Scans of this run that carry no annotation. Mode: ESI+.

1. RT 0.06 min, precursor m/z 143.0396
143.0397=191 | 121.0272=150 | 120.9810=331 | 120.0237=10000 | 102.9703=859 | 102.0130=733 | 97.0077=2661 | 84.9599=4207 | 78.9973=463 | 60.9869=231 | 60.9581=152

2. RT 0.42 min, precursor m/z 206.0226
206.0234=422 | 184.9857=2211 | 183.0062=10000 | 181.0119=434 | 173.0222=1947

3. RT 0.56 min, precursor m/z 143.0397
143.0396=175 | 120.9809=163 | 120.0237=10000 | 102.9702=623 | 102.0130=818 | 97.0077=2668 | 84.9598=3672 | 78.9972=659 | 60.9869=338 | 60.9581=227

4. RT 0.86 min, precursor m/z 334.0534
288.0217=1530 | 283.0152=285 | 270.0106=1669 | 265.0053=10000 | 246.9951=6001 | 228.9840=428 | 169.9993=214 | 117.0097=231 | 102.1359=213

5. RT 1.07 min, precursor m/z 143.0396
143.0401=206 | 120.9809=168 | 120.0237=10000 | 102.9702=754 | 102.0131=742 | 97.0077=2350 | 84.9598=4092 | 78.9972=701 | 60.9869=272

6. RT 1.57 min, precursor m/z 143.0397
143.0398=170 | 122.0273=111 | 120.9809=213 | 120.0237=10000 | 102.9703=811 | 102.0131=722 | 97.0077=2307 | 84.9599=4065 | 78.9973=652 | 60.9869=312 | 60.9581=200

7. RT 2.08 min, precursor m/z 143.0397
143.0402=179 | 121.0273=104 | 120.9809=166 | 120.0237=10000 | 102.9703=431 | 102.0131=782 | 97.0077=2507 | 88.0232=204 | 84.9598=2927 | 79.0180=311 | 78.9972=546 | 60.9869=330 | 60.9582=308

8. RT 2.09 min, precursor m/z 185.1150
185.1149=2479 | 180.0539=177 | 162.0081=207 | 153.8586=227 | 143.9969=1271 | 125.9860=758 | 102.9702=1282 | 102.0911=370 | 84.9598=10000 | 78.0745=185

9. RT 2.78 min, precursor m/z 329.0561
329.0568=604 | 266.1150=345 | 265.1118=10000 | 247.1004=461 | 237.1166=493 | 126.0375=1245 | 123.1294=285 | 123.0793=388 | 122.0713=1324

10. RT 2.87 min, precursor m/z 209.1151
209.1149=8115 | 186.9655=896 | 175.1026=489 | 143.9966=2262 | 125.9865=877 | 102.9701=960 | 84.9598=10000 | 82.0084=407

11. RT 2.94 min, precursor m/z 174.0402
169.0351=5732 | 168.9843=1664 | 151.9366=1773 | 150.0142=10000 | 132.0811=5506 | 122.0191=8806

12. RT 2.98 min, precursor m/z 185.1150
185.1152=7983 | 162.0081=1096 | 143.9973=2045 | 125.9863=558 | 120.9815=309 | 116.0019=312 | 102.9700=1820 | 86.0270=205 | 84.9599=10000 | 60.9583=245

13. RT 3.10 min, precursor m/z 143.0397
143.0397=271 | 120.0237=10000 | 102.9703=247 | 102.0130=828 | 97.0077=2615 | 88.0233=257 | 84.9598=1333 | 79.0181=541 | 78.9972=501 | 60.9869=260 | 60.9581=552

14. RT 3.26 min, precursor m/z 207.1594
184.9694=181 | 162.0074=259 | 143.9970=3057 | 125.9864=1460 | 120.9808=498 | 102.9704=1587 | 84.9599=10000

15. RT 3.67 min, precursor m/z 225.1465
225.1466=10000 | 221.0974=618 | 184.9695=648 | 162.0075=1295 | 160.9874=1401 | 143.9961=876 | 119.9605=952 | 101.9498=3103 | 84.9597=1002 | 71.0850=559

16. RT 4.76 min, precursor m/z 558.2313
512.1972=163 | 494.1895=419 | 476.1782=174 | 472.1759=966 | 471.1726=10000 | 454.1648=426 | 453.1621=5571 | 435.1498=781 | 391.2154=1263 | 389.1637=129 | 373.2049=1140 | 355.1948=139 | 218.9750=165 | 213.9695=3450 | 208.9645=135 | 195.9587=4949 | 190.9532=4829 | 177.9482=448 | 172.9428=7036 | 154.9322=3623 | 136.9216=1046 | 56.9653=625

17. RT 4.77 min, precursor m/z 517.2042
494.1898=141 | 476.1781=321 | 472.1756=948 | 471.1728=10000 | 454.1651=796 | 453.2262=194 | 453.1619=6084 | 435.1501=704 | 405.1929=118 | 392.2189=136 | 391.2157=1233 | 373.2054=1771 | 371.1534=120 | 355.1937=164 | 224.9722=102 | 213.9696=814 | 195.9594=1116 | 190.9534=1830 | 172.9430=2942 | 154.9321=1829 | 136.9217=551 | 56.9654=693

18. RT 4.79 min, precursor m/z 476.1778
472.1818=941 | 471.1732=10000 | 453.1635=4802 | 391.2169=3274 | 373.2070=1152 | 279.7454=580 | 190.9532=2776 | 172.9425=4595 | 169.7915=619 | 154.9321=847 | 111.9241=557 | 96.8748=507 | 94.0183=494 | 60.0025=520

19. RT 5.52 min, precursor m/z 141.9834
131.9747=241 | 120.0238=8887 | 118.9676=8076 | 113.9636=910 | 102.0133=756 | 100.9568=754 | 100.0248=215 | 97.0076=1528 | 90.9477=766 | 88.0233=4089 | 83.0856=346 | 79.0181=10000 | 78.9972=911 | 75.1001=1055 | 74.0968=359 | 72.9375=1454 | 70.0129=1813 | 60.9581=2622 | 60.0449=432 | 59.9307=1022 | 58.9612=402 | 56.9653=851

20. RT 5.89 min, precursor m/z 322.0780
300.0626=1344 | 299.0616=10000 | 284.0300=149 | 283.0299=1616 | 281.0512=1128 | 266.9985=345 | 91.0574=147

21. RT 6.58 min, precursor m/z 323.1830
323.1822=10000 | 285.8699=615 | 211.0576=1373 | 166.8729=583 | 151.1865=602 | 132.9662=586

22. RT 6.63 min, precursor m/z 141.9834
134.9868=136 | 120.0234=1748 | 118.9675=4692 | 116.9716=164 | 100.9567=212 | 97.0078=197 | 88.0233=4058 | 83.0859=177 | 79.0181=10000 | 75.1002=320 | 74.0969=172 | 72.9375=248 | 70.0129=2118 | 65.0569=113 | 61.0077=148 | 60.9581=1615 | 60.0449=325 | 59.9309=765 | 58.9613=703 | 56.9653=1105

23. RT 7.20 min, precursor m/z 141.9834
141.9834=185 | 120.0237=237 | 118.9674=3945 | 113.9638=220 | 100.9566=183 | 99.0912=109 | 97.0286=110 | 88.0232=3987 | 79.0181=10000 | 75.1000=451 | 74.0966=207 | 72.9375=174 | 70.0129=1787 | 61.0075=120 | 60.9582=745 | 60.0448=412 | 59.9306=824 | 58.9611=151 | 56.9653=927 | 56.9427=133

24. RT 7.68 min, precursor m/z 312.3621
312.3622=10000 | 266.9116=807 | 248.9010=1370 | 210.9199=597 | 193.9007=644 | 192.9110=718 | 151.8214=624 | 86.1186=519 | 71.0858=535 | 57.0703=882

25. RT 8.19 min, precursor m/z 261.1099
261.1082=10000 | 244.2089=2292 | 166.8938=2292 | 162.1383=2452

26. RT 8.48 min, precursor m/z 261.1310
261.1316=10000 | 248.9206=435 | 215.9521=440 | 78.0609=365

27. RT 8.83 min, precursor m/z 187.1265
187.1245=7134 | 142.0692=717 | 123.9643=1388 | 122.9645=3955 | 117.1355=634 | 98.0442=674 | 95.9912=597 | 90.0214=559 | 88.0216=10000 | 84.0652=564 | 83.0857=1133

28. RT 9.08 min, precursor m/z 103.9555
62.9295=10000 | 62.9067=205 | 61.0401=1202 | 58.0656=2507

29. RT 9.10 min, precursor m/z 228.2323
228.2323=10000 | 78.0643=595

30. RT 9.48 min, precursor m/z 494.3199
421.2302=3420 | 374.8489=567 | 365.1677=10000 | 309.1046=6108 | 253.0425=6104 | 179.9255=483 | 102.0132=464 | 85.0569=514 | 57.0704=3003

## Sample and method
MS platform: Q Exactive
Material: Sigma chemical standard mixture
Run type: standard
Method: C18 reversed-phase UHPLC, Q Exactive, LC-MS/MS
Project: ONR - Primary - Standards
